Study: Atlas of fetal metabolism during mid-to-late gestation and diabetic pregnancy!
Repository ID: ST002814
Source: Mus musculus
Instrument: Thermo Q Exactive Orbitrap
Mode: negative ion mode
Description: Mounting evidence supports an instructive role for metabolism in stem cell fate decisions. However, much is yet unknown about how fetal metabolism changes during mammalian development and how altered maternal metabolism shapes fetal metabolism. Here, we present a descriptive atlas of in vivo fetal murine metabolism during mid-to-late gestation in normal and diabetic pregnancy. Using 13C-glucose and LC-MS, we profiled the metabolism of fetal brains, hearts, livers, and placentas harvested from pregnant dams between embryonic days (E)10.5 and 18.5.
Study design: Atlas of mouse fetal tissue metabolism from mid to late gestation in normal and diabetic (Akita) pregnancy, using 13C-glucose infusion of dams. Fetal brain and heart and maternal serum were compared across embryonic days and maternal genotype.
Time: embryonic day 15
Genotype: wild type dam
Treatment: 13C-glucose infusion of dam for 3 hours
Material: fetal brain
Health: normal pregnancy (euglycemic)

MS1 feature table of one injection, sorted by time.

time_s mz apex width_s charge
980 336.866 2.0e4 216 -
980 234.931 1.5e4 258 -
980 416.832 8.8e3 62 -
984 314.884 5.8e4 223 -
984 280.904 2.0e4 271 -
984 447.994 1.0e4 202 -
984 354.902 8.2e3 41 -
987 183.029 2.6e4 34 -
987 414.843 1.6e4 132 -
987 106.039 9.8e3 45 -
987 430.870 9.4e3 220 -
987 166.060 8.7e3 114 -
990 154.958 4.6e4 198 -
990 123.945 4.2e4 17 -
990 105.934 3.1e4 247 -
990 172.975 2.1e4 268 -
990 254.930 1.5e4 149 -
994 250.946 2.0e5 206 -
994 172.969 1.9e5 230 -
994 328.923 1.3e5 216 1
994 288.894 2.0e4 187 -
994 184.952 1.7e4 143 -
994 276.925 1.4e4 185 -
994 292.915 1.3e4 157 -
994 138.981 9.8e3 205 -
994 394.857 9.5e3 164 -
997 252.942 2.3e4 202 -
997 251.946 2.3e4 202 -
997 312.909 1.2e4 174 -
997 315.884 1.1e4 202 -
997 370.891 9.6e3 146 -
997 348.859 8.6e3 28 -
997 388.852 8.3e3 164 -
1001 156.947 1.4e4 244 -
1005 305.993 1.5e4 278 -
1005 272.915 1.1e4 157 -
1008 188.953 1.6e4 261 -
1008 255.917 1.4e4 216 -
1008 184.985 1.3e4 35 -
1008 173.968 9.8e3 198 -
1011 168.959 2.7e4 205 -
1011 154.970 2.4e4 160 -
1011 232.948 1.5e4 132 -
1015 123.945 2.7e4 14 -
1015 152.982 2.6e4 181 -
1022 254.918 1.2e5 216 -
1022 328.886 1.0e4 135 -
1022 185.026 9.5e3 24 -
1022 272.928 8.3e3 59 -
1025 238.890 1.5e4 35 -
1025 216.914 1.0e4 299 -
1025 159.101 8.2e3 241 -
1029 184.951 1.7e4 79 -
1029 194.963 1.4e4 138 -
1032 156.907 2.3e4 38 -
1032 299.862 1.1e4 21 -
1032 160.908 8.6e3 28 -
1036 192.974 1.9e4 156 -
1036 288.069 1.4e4 181 -
1036 184.892 1.0e4 41 -
1039 354.877 4.2e4 216 -
1039 176.934 1.7e4 313 -
1039 231.914 1.0e4 110 -
1039 262.143 8.4e3 62 -
1043 181.957 1.7e4 285 -
1043 320.889 1.0e4 128 -
1043 158.907 8.1e3 35 -
1046 256.915 9.6e3 198 -
1049 294.910 4.2e4 159 -
1049 376.859 2.7e4 197 -
1049 276.900 2.4e4 131 -
1053 194.951 1.1e5 205 -
1053 290.028 4.6e4 288 -
1053 316.043 1.4e4 265 -
1053 304.919 9.3e3 205 -
1053 411.956 9.3e3 48 -
1053 299.886 8.6e3 31 -
1056 180.956 1.1e5 288 -
1056 222.914 1.0e5 268 -
1056 182.956 5.4e4 62 -
1056 206.936 1.8e4 254 -
1056 296.881 1.3e4 177 -
1060 272.017 3.0e4 292 -
1060 346.875 1.3e4 69 -
1060 332.872 8.9e3 34 -
1063 234.943 4.9e4 75 -
1063 200.940 1.3e4 315 -
1063 355.876 1.2e4 72 -
1063 208.952 8.7e3 103 -
1063 94.969 8.6e3 34 -
1063 422.007 8.3e3 21 -
1067 183.030 3.0e4 24 -
1067 316.892 2.4e4 48 -
1067 189.957 1.9e4 289 -
1067 260.922 1.7e4 69 -
1067 300.903 1.6e4 62 -
1067 258.946 1.6e4 90 -
1067 118.007 1.5e4 219 -
1067 344.851 1.1e4 52 -
1067 292.906 1.1e4 34 -
1067 156.950 9.4e3 170 -
1070 312.010 6.4e4 69 -
1070 306.896 2.8e4 72 -
1070 342.871 1.7e4 58 -
1070 184.989 1.4e4 17 -
1070 295.921 1.3e4 27 -
1070 227.914 1.2e4 62 -
1070 224.946 1.2e4 289 -
1070 229.949 1.1e4 65 -
1070 259.918 9.6e3 17 -
1070 120.995 8.9e3 80 -
1070 340.895 8.4e3 20 -
1070 520.806 8.3e3 48 -
1073 246.928 1.2e5 65 1
1073 328.877 6.4e4 45 -
1073 224.914 5.0e4 65 -
1073 262.907 4.0e4 58 -
1073 264.907 3.6e4 48 -
1073 426.852 2.2e4 34 -
1073 286.921 1.9e4 34 -
1073 247.910 1.7e4 38 -
1073 382.863 1.4e4 34 -
1073 298.939 1.3e4 48 -
1073 234.956 1.1e4 45 -
1073 172.141 8.4e3 275 -
1073 410.822 8.3e3 28 -
1077 377.981 5.5e4 45 -
1077 300.915 4.1e4 44 -
1077 288.885 2.3e4 41 -
1077 330.879 2.2e4 34 -
1077 448.835 2.0e4 30 -
1077 146.964 1.9e4 27 -
1077 300.893 1.5e4 20 -
1077 335.881 1.4e4 20 -
1077 355.999 1.3e4 58 -
1077 271.906 1.0e4 51 -
1080 266.928 1.3e5 41 -
1080 312.900 6.6e4 48 1
1080 250.919 5.6e4 24 -
1080 394.848 5.4e4 28 -
1080 306.920 5.2e4 27 -
1080 418.864 4.4e4 27 -
1080 352.892 4.2e4 38 -
1080 370.871 3.8e4 21 -
1080 434.840 3.6e4 28 -
1080 500.811 3.0e4 17 -
1080 378.871 2.8e4 31 -
1080 338.883 2.8e4 14 -
1080 417.973 2.4e4 31 -
1080 371.868 2.1e4 17 -
1080 318.886 2.0e4 13 -
1080 388.863 1.9e4 13 -
1080 238.912 1.8e4 17 -
1080 483.944 1.7e4 31 -
1080 460.840 1.6e4 51 -
1080 386.861 1.2e4 44 -
1080 240.948 1.1e4 13 -
1080 353.874 1.1e4 17 -
1083 303.901 1.1e5 21 -
1083 336.887 9.0e4 20 -
1083 372.891 8.9e4 24 -
1083 438.863 6.0e4 21 -
1083 291.894 5.9e4 24 -
1083 344.875 5.9e4 24 -
1083 389.868 5.8e4 24 -
1083 397.857 5.6e4 27 -
1083 332.899 5.4e4 31 -
1083 311.890 5.1e4 28 -
1083 417.853 4.7e4 20 -
1083 450.839 4.5e4 34 -
1083 478.855 4.1e4 24 -
1083 283.905 3.9e4 17 -
1083 239.928 3.6e4 17 -
1083 524.827 2.4e4 14 -
1083 436.842 2.3e4 21 -
1083 258.908 2.3e4 24 -
1083 304.899 2.2e4 14 -
1083 292.910 2.2e4 17 -
1083 337.388 1.7e4 14 -
1083 606.775 1.7e4 14 -
1083 330.895 1.7e4 14 -
1083 589.908 1.5e4 14 -
1083 412.884 1.4e4 17 -
1083 304.402 1.3e4 21 -
1087 356.883 9.2e4 20 -
1087 409.865 6.6e4 27 -
1087 462.847 6.6e4 24 -
1087 364.871 6.2e4 24 -
1087 515.828 6.1e4 24 -
1087 366.883 5.4e4 31 -
1087 399.868 5.0e4 27 -
1087 386.879 4.6e4 21 -
1087 556.802 4.3e4 17 -
1087 503.821 4.2e4 24 -
1087 373.883 3.9e4 27 -
1087 568.810 3.6e4 21 -
1087 470.834 3.4e4 17 -
1087 576.799 3.3e4 21 -
1087 523.817 3.2e4 27 -
1087 100.971 3.0e4 45 -
